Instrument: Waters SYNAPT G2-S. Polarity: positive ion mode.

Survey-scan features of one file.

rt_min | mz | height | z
0.40 | 129.0915 | 6.6e3 | -
0.40 | 375.0611 | 6.4e3 | -
0.40 | 267.1338 | 6.4e3 | -
0.40 | 587.3045 | 6.2e3 | -
0.40 | 293.1468 | 6.1e3 | -
0.40 | 367.1170 | 6.0e3 | -
0.40 | 597.2327 | 5.4e3 | 1
0.40 | 273.1209 | 5.4e3 | -
0.40 | 275.6541 | 5.3e3 | -
0.40 | 275.5342 | 5.2e3 | -
0.40 | 272.1282 | 5.0e3 | -
0.40 | 275.7294 | 4.7e3 | -
0.40 | 207.1129 | 4.5e3 | -
0.40 | 465.2468 | 4.3e3 | -
0.40 | 221.5320 | 4.2e3 | -
0.40 | 235.1444 | 3.8e3 | -
0.40 | 369.1230 | 3.8e3 | -
0.40 | 221.4129 | 3.6e3 | -
0.40 | 275.6379 | 3.5e3 | -
0.40 | 81.0704 | 3.4e3 | -
0.40 | 205.0288 | 3.4e3 | -
0.40 | 412.1210 | 3.4e3 | -
0.40 | 221.4727 | 3.3e3 | -
0.40 | 177.0897 | 3.3e3 | -
0.40 | 221.5724 | 3.2e3 | -
0.40 | 261.1209 | 3.1e3 | -
0.40 | 265.1184 | 3.0e3 | -
0.40 | 363.1526 | 2.9e3 | -
0.40 | 221.4476 | 2.8e3 | -
0.40 | 341.1004 | 2.8e3 | -
0.40 | 467.0660 | 2.7e3 | -
0.40 | 221.5104 | 2.4e3 | -
0.40 | 331.1257 | 2.3e3 | -
0.40 | 221.4880 | 2.3e3 | -
0.40 | 99.0809 | 2.0e3 | -
0.41 | 315.1930 | 2.0e4 | 1
0.41 | 259.1630 | 9.8e3 | -
0.41 | 413.2120 | 5.8e3 | -
0.41 | 377.1637 | 4.9e3 | -
0.41 | 275.4281 | 4.7e3 | -
0.41 | 349.1367 | 4.5e3 | -
0.41 | 275.4770 | 4.3e3 | -
0.41 | 275.4406 | 4.1e3 | -
0.41 | 541.2622 | 4.1e3 | -
0.41 | 221.5885 | 4.0e3 | -
0.41 | 275.4157 | 3.7e3 | -
0.41 | 505.1869 | 3.6e3 | -
0.41 | 221.5192 | 3.6e3 | -
0.41 | 240.8835 | 3.5e3 | -
0.41 | 605.2256 | 3.3e3 | -
0.41 | 149.0714 | 3.2e3 | -
0.41 | 221.3988 | 3.2e3 | -
0.41 | 275.5845 | 3.1e3 | -
0.41 | 221.5247 | 2.7e3 | -
0.41 | 283.1658 | 2.7e3 | -
0.41 | 495.2570 | 2.7e3 | -
0.41 | 221.4919 | 2.7e3 | -
0.41 | 359.2041 | 2.6e3 | -
0.41 | 309.1489 | 2.4e3 | -
0.41 | 255.0192 | 2.0e3 | -
0.41 | 339.1982 | 2.0e3 | -
0.41 | 291.1329 | 1.9e3 | -
0.41 | 351.1308 | 1.9e3 | -
0.43 | 275.1119 | 1.1e4 | -
0.43 | 275.5240 | 5.6e3 | -
0.43 | 275.7394 | 4.5e3 | -
0.43 | 275.5766 | 3.4e3 | -
0.43 | 275.7001 | 3.2e3 | -
0.43 | 277.1177 | 3.1e3 | -
0.43 | 253.6483 | 3.1e3 | -
0.43 | 258.8950 | 2.6e3 | -
0.43 | 107.0494 | 2.3e3 | -
0.43 | 221.5594 | 2.3e3 | -
0.43 | 339.0568 | 1.5e3 | -
0.45 | 275.5509 | 4.2e3 | -
0.45 | 437.1926 | 2.7e3 | -
0.45 | 489.1586 | 2.6e3 | -
0.45 | 215.0795 | 2.5e3 | -
0.47 | 328.8887 | 2.1e3 | -
0.48 | 275.6029 | 4.2e3 | -
0.48 | 250.9649 | 1.6e3 | -
0.52 | 348.8546 | 2.2e3 | -
0.52 | 308.8709 | 1.8e3 | -
0.54 | 329.8973 | 1.9e3 | -
0.55 | 370.3547 | 1.7e3 | -
0.55 | 256.9054 | 1.6e3 | -
0.55 | 192.1464 | 1.6e3 | -
0.55 | 416.3723 | 1.4e3 | -
0.57 | 675.2602 | 2.9e3 | -
0.57 | 369.2306 | 2.1e3 | -
0.57 | 173.0065 | 1.7e3 | -
0.57 | 194.9087 | 1.6e3 | -
0.57 | 364.8251 | 1.5e3 | -
0.57 | 206.9557 | 1.5e3 | -
0.59 | 316.8694 | 1.6e3 | -
0.59 | 250.1787 | 1.4e3 | -
0.59 | 553.3936 | 1.4e3 | -
0.59 | 130.0327 | 1.2e3 | -
0.59 | 637.3042 | 1.2e3 | -
0.60 | 328.8958 | 2.8e3 | -
0.60 | 360.8869 | 2.0e3 | -
0.60 | 278.9142 | 1.9e3 | -
0.60 | 385.3059 | 1.5e3 | -
0.60 | 157.0841 | 1.2e3 | -
0.62 | 359.2408 | 2.1e3 | -
0.62 | 290.9038 | 1.7e3 | -
0.62 | 481.2619 | 1.6e3 | -
0.62 | 453.3676 | 1.3e3 | -
0.64 | 659.2859 | 2.7e3 | -
0.64 | 358.8565 | 2.1e3 | -
0.64 | 284.9335 | 2.0e3 | -
0.64 | 430.8738 | 1.8e3 | -
0.64 | 251.1630 | 1.5e3 | -
0.64 | 317.2448 | 1.5e3 | -
0.64 | 506.8557 | 1.4e3 | -
0.64 | 495.3103 | 1.4e3 | -
0.64 | 376.2977 | 1.4e3 | -
0.67 | 348.8618 | 2.1e3 | -
0.67 | 368.4249 | 1.7e3 | -
0.67 | 308.9106 | 1.6e3 | -
0.67 | 231.2516 | 1.3e3 | -
0.67 | 337.1816 | 1.3e3 | -
0.69 | 283.9087 | 1.7e3 | -
0.69 | 402.9011 | 1.6e3 | -
0.69 | 413.2308 | 1.5e3 | -
0.69 | 678.7934 | 1.5e3 | -
0.69 | 339.3451 | 1.4e3 | -
0.71 | 330.8496 | 2.0e3 | -
0.71 | 552.8141 | 1.8e3 | -
0.71 | 521.3391 | 1.6e3 | -
0.71 | 224.9284 | 1.6e3 | -
0.71 | 684.8093 | 1.3e3 | -
0.72 | 484.8287 | 2.7e3 | -
0.72 | 348.8688 | 1.8e3 | -
0.72 | 379.2826 | 1.8e3 | -
0.72 | 311.1873 | 1.8e3 | -
0.72 | 88.9531 | 1.6e3 | -
0.72 | 480.2975 | 1.4e3 | -
0.72 | 200.2014 | 1.2e3 | -
0.72 | 305.1075 | 1.1e3 | -
0.74 | 240.8860 | 1.4e3 | -
0.74 | 226.8963 | 1.4e3 | -
0.76 | 361.3270 | 1.9e3 | -
0.76 | 286.8839 | 1.8e3 | -
0.76 | 194.9524 | 1.6e3 | -
0.76 | 229.8939 | 1.5e3 | -
0.76 | 560.8709 | 1.5e3 | -
0.76 | 175.1318 | 1.4e3 | -
0.76 | 300.9468 | 1.4e3 | -
0.78 | 339.2194 | 1.7e3 | -
0.78 | 272.9446 | 1.5e3 | -
0.78 | 453.1832 | 1.2e3 | -
0.79 | 478.8091 | 2.2e3 | -
0.79 | 298.9127 | 1.5e3 | -
0.79 | 443.3032 | 1.4e3 | -
0.79 | 378.8420 | 1.2e3 | -
0.83 | 626.7796 | 2.0e3 | -
0.83 | 144.9962 | 1.6e3 | -
0.83 | 239.0100 | 1.5e3 | -
0.83 | 284.2948 | 1.4e3 | -
0.83 | 257.1475 | 1.3e3 | -
0.83 | 233.9316 | 1.3e3 | -
0.83 | 334.8478 | 1.3e3 | -
0.83 | 367.1106 | 1.3e3 | -
0.83 | 282.2044 | 1.2e3 | -
0.85 | 481.4008 | 2.3e3 | -
0.85 | 546.7977 | 1.9e3 | -
0.85 | 460.8653 | 1.9e3 | -
0.85 | 388.9010 | 1.6e3 | -
0.85 | 495.3082 | 1.5e3 | -
0.85 | 302.9340 | 1.4e3 | -
0.85 | 371.2915 | 1.3e3 | -
0.85 | 193.1220 | 1.3e3 | -
0.85 | 277.2140 | 1.3e3 | -
0.86 | 454.8502 | 2.6e3 | -
0.86 | 620.8028 | 1.8e3 | -
0.86 | 420.8287 | 1.3e3 | -
0.86 | 368.8849 | 1.2e3 | -
0.88 | 284.8947 | 2.3e3 | -
0.88 | 351.1303 | 1.6e3 | -
0.88 | 299.2733 | 1.5e3 | -
0.88 | 247.9296 | 1.3e3 | -
0.88 | 226.9348 | 1.1e3 | -
0.90 | 444.8355 | 1.8e3 | -
0.90 | 562.8090 | 1.5e3 | -
0.90 | 379.2033 | 1.4e3 | -
0.90 | 231.0486 | 1.3e3 | -
0.90 | 234.9253 | 1.2e3 | -
0.90 | 304.9991 | 1.2e3 | -
0.90 | 384.8586 | 1.2e3 | -
0.91 | 622.8419 | 1.8e3 | -
0.91 | 492.8448 | 1.7e3 | -
0.91 | 558.8311 | 1.4e3 | -
0.91 | 408.8728 | 1.4e3 | -
0.93 | 500.8372 | 2.2e3 | -
0.93 | 278.9127 | 1.7e3 | -
0.93 | 233.9138 | 1.5e3 | -
0.93 | 252.9491 | 1.5e3 | -
0.93 | 234.8838 | 1.2e3 | -
0.95 | 494.7842 | 2.0e3 | -
0.95 | 430.8562 | 1.6e3 | -
0.95 | 416.3734 | 1.4e3 | -
0.95 | 191.9420 | 1.3e3 | -
0.95 | 153.0343 | 1.3e3 | -
0.98 | 118.9471 | 1.4e3 | -
0.98 | 394.9193 | 1.4e3 | -
0.98 | 563.4638 | 1.1e3 | -
1.00 | 316.8698 | 1.7e3 | -
1.00 | 196.9208 | 1.3e3 | -
1.02 | 232.8895 | 2.0e3 | -
1.02 | 168.9747 | 1.7e3 | -
1.02 | 448.8259 | 1.6e3 | -
1.02 | 197.0055 | 1.5e3 | -
1.02 | 231.9080 | 1.4e3 | -
1.02 | 100.9914 | 1.2e3 | -
1.03 | 478.8125 | 2.0e3 | -
1.03 | 369.1408 | 1.7e3 | -
1.03 | 301.2125 | 1.5e3 | -
1.03 | 432.8122 | 1.4e3 | -
1.03 | 220.8751 | 1.3e3 | -
1.03 | 426.8330 | 1.2e3 | -
1.03 | 411.3980 | 1.2e3 | -
1.03 | 134.9963 | 1.1e3 | -
1.05 | 385.3070 | 1.8e3 | -
1.05 | 298.9105 | 1.7e3 | -
1.05 | 237.0793 | 1.3e3 | -
1.05 | 272.8786 | 1.2e3 | -
1.07 | 393.2978 | 2.1e3 | -
1.07 | 272.9452 | 1.9e3 | -
1.07 | 194.9095 | 1.6e3 | -
1.07 | 470.3331 | 1.5e3 | -
1.07 | 388.9024 | 1.5e3 | -
1.09 | 362.8687 | 1.8e3 | -
1.09 | 516.8145 | 1.8e3 | -
1.09 | 584.8024 | 1.5e3 | -
1.09 | 172.9529 | 1.3e3 | -
1.10 | 551.6314 | 1.9e3 | -
1.10 | 200.2010 | 1.4e3 | -
1.10 | 302.8553 | 1.3e3 | -
1.14 | 348.8552 | 2.3e3 | -
1.14 | 264.9451 | 1.7e3 | -
1.14 | 266.8876 | 1.6e3 | -
1.14 | 135.0237 | 1.6e3 | -
1.14 | 334.8496 | 1.5e3 | -
1.14 | 506.8130 | 1.4e3 | -
1.14 | 149.0031 | 1.3e3 | -
1.14 | 525.2887 | 1.3e3 | -
1.14 | 317.2452 | 1.3e3 | -
1.16 | 453.3696 | 1.6e3 | -
1.16 | 144.9967 | 1.6e3 | -
1.16 | 392.8803 | 1.6e3 | -
1.16 | 415.1805 | 1.3e3 | -
1.16 | 240.9260 | 1.2e3 | -
1.16 | 233.9318 | 1.2e3 | -
1.17 | 284.9334 | 2.8e3 | -
1.17 | 385.1751 | 1.5e3 | -
1.17 | 379.2838 | 1.5e3 | -
1.17 | 327.2228 | 1.4e3 | -
1.17 | 231.0482 | 1.4e3 | -
1.19 | 236.9212 | 1.8e3 | -
1.19 | 351.1299 | 1.6e3 | -
1.21 | 484.8266 | 2.6e3 | -
1.21 | 449.3730 | 2.2e3 | -
1.21 | 332.8879 | 2.1e3 | -
1.21 | 234.9612 | 1.6e3 | -
1.21 | 367.1122 | 1.6e3 | -
1.21 | 270.9777 | 1.4e3 | -
1.22 | 436.8729 | 1.3e3 | -
1.24 | 308.9088 | 1.7e3 | -
1.26 | 334.9116 | 2.6e3 | -
1.26 | 240.8822 | 2.6e3 | -
1.26 | 348.8647 | 1.7e3 | -
1.26 | 366.2802 | 1.6e3 | -
1.26 | 551.6310 | 1.6e3 | -
1.26 | 368.8849 | 1.3e3 | -
1.26 | 231.9084 | 1.3e3 | -
1.26 | 234.8837 | 1.3e3 | -
1.26 | 374.3264 | 1.2e3 | -
1.29 | 478.8094 | 1.9e3 | -
1.29 | 258.8963 | 1.5e3 | -
1.29 | 516.8091 | 1.5e3 | -
1.29 | 397.1717 | 1.4e3 | -
1.29 | 641.5901 | 1.3e3 | -
1.29 | 320.8667 | 1.2e3 | -
1.29 | 440.8678 | 1.1e3 | -
1.31 | 239.0889 | 1.5e3 | -
1.31 | 231.2513 | 1.4e3 | -
1.31 | 188.9486 | 1.4e3 | -
1.31 | 157.0842 | 1.3e3 | -
1.33 | 437.2352 | 2.1e3 | -
1.33 | 265.0236 | 1.6e3 | -
1.33 | 562.7698 | 1.2e3 | -
1.33 | 217.0685 | 1.2e3 | -
1.33 | 251.1625 | 1.2e3 | -
1.34 | 274.9394 | 1.5e3 | -
1.34 | 410.8326 | 1.4e3 | -
1.36 | 240.8857 | 2.2e3 | -
1.36 | 277.2141 | 1.5e3 | -
1.36 | 419.8825 | 1.3e3 | -
1.36 | 358.8911 | 1.2e3 | -
1.38 | 206.9556 | 1.9e3 | -
1.38 | 339.2195 | 1.8e3 | -
1.38 | 500.7993 | 1.8e3 | -
1.38 | 221.1530 | 1.7e3 | -
1.38 | 278.9149 | 1.4e3 | -
1.38 | 239.0098 | 1.3e3 | -
1.38 | 338.8864 | 1.2e3 | -
1.40 | 307.1928 | 1.4e3 | -
1.40 | 522.8358 | 1.4e3 | -
1.40 | 172.9522 | 1.4e3 | -
1.41 | 388.9005 | 1.9e3 | -
1.41 | 252.9517 | 1.8e3 | -
1.41 | 193.1220 | 1.5e3 | -
1.41 | 247.9294 | 1.4e3 | -
1.41 | 376.8960 | 1.3e3 | -
1.41 | 480.2980 | 1.2e3 | -
1.41 | 305.1089 | 1.2e3 | -
1.41 | 195.1015 | 1.0e3 | -
1.45 | 265.2525 | 1.5e3 | -
1.45 | 224.9279 | 1.5e3 | -
1.45 | 270.9777 | 1.3e3 | -
1.45 | 199.9419 | 1.3e3 | -
1.47 | 552.8141 | 2.2e3 | -
1.47 | 448.8304 | 2.0e3 | -
1.47 | 430.8526 | 1.7e3 | -
1.47 | 130.0326 | 1.5e3 | -
1.48 | 492.8425 | 1.5e3 | -
1.48 | 152.9800 | 1.3e3 | -
1.50 | 212.9463 | 1.7e3 | -
1.50 | 150.9693 | 1.6e3 | -
1.52 | 500.8360 | 2.4e3 | -
1.52 | 183.0267 | 2.1e3 | -
1.52 | 494.7824 | 1.6e3 | -
1.52 | 194.9093 | 1.5e3 | -
1.52 | 280.9418 | 1.3e3 | -
1.52 | 560.8707 | 1.2e3 | -
1.52 | 261.0216 | 1.2e3 | -
1.53 | 484.8227 | 2.3e3 | -
1.53 | 402.9007 | 1.6e3 | -
1.53 | 397.1716 | 1.6e3 | -
1.53 | 302.9364 | 1.5e3 | -
1.53 | 183.9125 | 1.3e3 | -
1.53 | 331.8454 | 1.3e3 | -
1.53 | 100.9912 | 1.1e3 | -
1.55 | 328.8909 | 3.3e3 | -
1.55 | 348.8594 | 2.1e3 | -
1.55 | 553.3909 | 1.9e3 | -
1.55 | 516.4159 | 1.9e3 | -
1.55 | 370.3552 | 1.6e3 | -
1.55 | 258.9273 | 1.4e3 | -
1.55 | 494.8195 | 1.3e3 | -
1.55 | 415.1780 | 1.3e3 | -
1.57 | 622.8401 | 1.8e3 | -
1.57 | 416.3728 | 1.5e3 | -
1.57 | 229.8933 | 1.4e3 | -
1.57 | 590.8213 | 1.4e3 | -
1.57 | 233.9321 | 1.3e3 | -
1.60 | 302.8552 | 1.6e3 | -
1.60 | 274.8967 | 1.4e3 | -
1.62 | 298.9102 | 2.0e3 | -
1.62 | 460.8663 | 1.6e3 | -
1.62 | 562.8105 | 1.6e3 | -
1.62 | 172.9431 | 1.4e3 | -
1.62 | 223.1320 | 1.1e3 | -
1.64 | 484.8306 | 2.7e3 | -
1.64 | 620.7657 | 2.0e3 | -
1.64 | 334.8503 | 1.7e3 | -
1.64 | 217.0683 | 1.5e3 | -
1.64 | 459.2728 | 1.4e3 | -
1.64 | 470.3318 | 1.3e3 | -
1.64 | 153.0340 | 1.1e3 | -
1.64 | 223.0952 | 1.1e3 | -
1.65 | 478.8141 | 2.9e3 | -
1.65 | 284.9347 | 2.4e3 | -
1.65 | 546.7990 | 1.9e3 | -
1.65 | 266.8873 | 1.5e3 | -
1.65 | 300.9472 | 1.5e3 | -
1.65 | 290.9051 | 1.4e3 | -
1.65 | 304.9993 | 1.3e3 | -
1.67 | 394.9166 | 1.7e3 | -
1.67 | 516.8112 | 1.6e3 | -
1.67 | 118.9466 | 1.3e3 | -
1.71 | 604.7905 | 2.2e3 | -
1.71 | 240.8753 | 2.0e3 | -
1.71 | 173.0065 | 1.7e3 | -
1.71 | 257.1488 | 1.7e3 | -
1.71 | 506.8550 | 1.3e3 | -
1.71 | 237.0790 | 1.1e3 | -
1.71 | 495.3044 | 1.1e3 | -
1.72 | 258.8952 | 1.6e3 | -
1.72 | 261.0213 | 1.2e3 | -
1.72 | 327.1850 | 9.9e2 | -
1.76 | 446.8285 | 1.5e3 | -
1.76 | 307.1934 | 1.5e3 | -
1.76 | 332.8516 | 1.1e3 | -
1.78 | 448.8312 | 1.8e3 | -
1.78 | 234.9269 | 1.7e3 | -
1.78 | 458.8562 | 1.5e3 | -
1.78 | 173.0290 | 1.2e3 | -
1.79 | 284.9323 | 2.3e3 | -
